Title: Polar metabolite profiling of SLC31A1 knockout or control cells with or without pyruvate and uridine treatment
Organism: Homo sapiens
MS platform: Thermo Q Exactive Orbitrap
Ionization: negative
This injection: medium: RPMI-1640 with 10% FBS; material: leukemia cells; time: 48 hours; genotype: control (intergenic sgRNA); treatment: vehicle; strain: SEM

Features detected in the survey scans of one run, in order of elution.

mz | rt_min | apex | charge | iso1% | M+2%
322.981 | 3.27 | 3.4e5 | - | - | -
201.982 | 3.27 | 2.8e5 | - | - | -
426.703 | 3.27 | 2.8e5 | - | - | -
230.947 | 3.29 | 8.3e5 | - | - | -
94.996 | 3.29 | 7.5e5 | - | - | -
212.965 | 3.29 | 6.6e5 | - | - | -
812.924 | 3.29 | 5.5e5 | - | - | -
155.963 | 3.29 | 5.1e5 | - | - | -
87.009 | 3.29 | 5.1e5 | - | - | -
231.955 | 3.29 | 2.8e5 | - | - | -
195.004 | 3.32 | 9.6e5 | - | - | -
153.007 | 3.32 | 7.1e5 | - | - | -
190.970 | 3.32 | 5.9e5 | - | - | -
384.944 | 3.32 | 5.1e5 | - | - | -
335.947 | 3.32 | 2.5e5 | - | - | -
275.014 | 3.32 | 2.3e5 | - | - | -
73.029 | 3.34 | 1.0e6 | - | - | -
168.966 | 3.34 | 5.3e5 | - | - | -
120.009 | 3.34 | 5.2e5 | - | - | -
165.997 | 3.34 | 4.8e5 | - | - | -
302.966 | 3.34 | 3.7e5 | - | - | -
87.996 | 3.34 | 3.3e5 | - | - | -
155.988 | 3.37 | 5.8e5 | - | - | -
268.046 | 3.37 | 5.4e5 | - | - | -
139.023 | 3.37 | 5.0e5 | - | - | -
152.938 | 3.37 | 3.9e5 | - | - | -
127.972 | 3.39 | 7.4e5 | - | - | -
105.019 | 3.39 | 6.0e5 | - | - | -
302.015 | 3.39 | 4.4e5 | - | - | -
395.051 | 3.41 | 8.2e5 | - | - | -
261.958 | 3.42 | 1.0e6 | - | - | -
416.947 | 3.42 | 8.2e5 | - | - | -
258.027 | 3.42 | 6.4e5 | - | - | -
394.882 | 3.43 | 9.9e5 | - | - | -
153.989 | 3.44 | 1.1e6 | - | - | -
263.973 | 3.46 | 3.0e5 | - | - | -
153.007 | 3.46 | 6.6e5 | - | - | -
261.974 | 3.49 | 1.2e6 | - | - | -
148.997 | 3.49 | 8.2e5 | - | - | -
80.965 | 3.49 | 7.9e5 | - | - | -
170.002 | 3.49 | 7.3e5 | - | - | -
178.987 | 3.49 | 6.6e5 | - | - | -
198.014 | 3.49 | 5.9e5 | - | - | -
302.966 | 3.49 | 5.7e5 | - | - | -
206.990 | 3.51 | 7.0e5 | - | - | -
155.976 | 3.54 | 9.9e5 | - | - | -
189.979 | 3.54 | 9.2e5 | - | - | -
302.015 | 3.54 | 8.5e5 | - | - | -
307.128 | 3.54 | 6.9e5 | - | - | -
175.982 | 3.56 | 1.4e6 | - | - | -
136.994 | 3.56 | 1.0e6 | - | - | -
228.997 | 3.56 | 7.4e5 | - | - | -
228.008 | 3.56 | 6.9e5 | - | - | -
234.985 | 3.59 | 1.2e6 | - | - | -
227.011 | 3.59 | 7.7e5 | - | - | -
399.961 | 3.59 | 5.3e5 | - | - | -
307.133 | 3.61 | 6.2e5 | - | - | -
273.961 | 3.61 | 6.1e5 | - | - | -
154.994 | 3.61 | 1.3e6 | - | - | -
87.996 | 3.61 | 1.3e6 | - | - | -
128.964 | 3.61 | 1.3e6 | - | - | -
194.011 | 3.61 | 9.6e5 | - | - | -
198.014 | 3.64 | 1.5e6 | - | - | -
257.938 | 3.66 | 1.5e6 | - | - | -
226.018 | 3.66 | 8.9e5 | - | - | -
108.003 | 3.69 | 1.3e6 | - | - | -
197.481 | 3.71 | 1.1e6 | - | - | -
197.006 | 3.74 | 1.3e6 | - | - | -
176.984 | 3.74 | 1.2e6 | - | - | -
275.013 | 3.74 | 1.1e6 | - | - | -
189.979 | 3.76 | 1.0e6 | - | - | -
310.978 | 3.76 | 9.1e5 | - | - | -
176.018 | 3.76 | 8.2e5 | - | - | -
175.982 | 3.78 | 1.4e6 | - | - | -
305.979 | 3.78 | 1.1e6 | - | - | -
228.997 | 3.78 | 1.0e6 | - | - | -
155.976 | 3.81 | 1.2e6 | - | - | -
140.991 | 3.81 | 1.1e6 | - | - | -
76.748 | 3.81 | 7.4e5 | - | - | -
244.008 | 3.81 | 7.3e5 | - | - | -
350.953 | 3.83 | 6.5e5 | - | - | -
263.974 | 3.83 | 5.6e5 | - | - | -
259.949 | 3.85 | 6.7e5 | - | - | -
178.988 | 3.86 | 1.2e6 | - | - | -
156.996 | 3.86 | 1.1e6 | - | - | -
88.106 | 3.86 | 1.0e6 | - | - | -
206.990 | 3.86 | 8.8e5 | - | - | -
243.985 | 3.88 | 1.1e6 | - | - | -
78.906 | 3.88 | 9.8e5 | - | - | -
294.961 | 3.88 | 6.7e5 | - | - | -
189.979 | 3.91 | 1.3e6 | - | - | -
307.129 | 3.91 | 9.5e5 | - | - | -
154.048 | 3.91 | 9.3e5 | - | - | -
230.995 | 3.93 | 1.3e6 | - | - | -
302.015 | 3.93 | 1.1e6 | - | - | -
139.029 | 3.93 | 1.1e6 | - | - | -
382.967 | 3.96 | 1.2e6 | - | - | -
138.942 | 3.96 | 9.8e5 | - | - | -
246.985 | 3.98 | 1.3e6 | - | - | -
795.943 | 4.01 | 1.4e6 | - | - | -
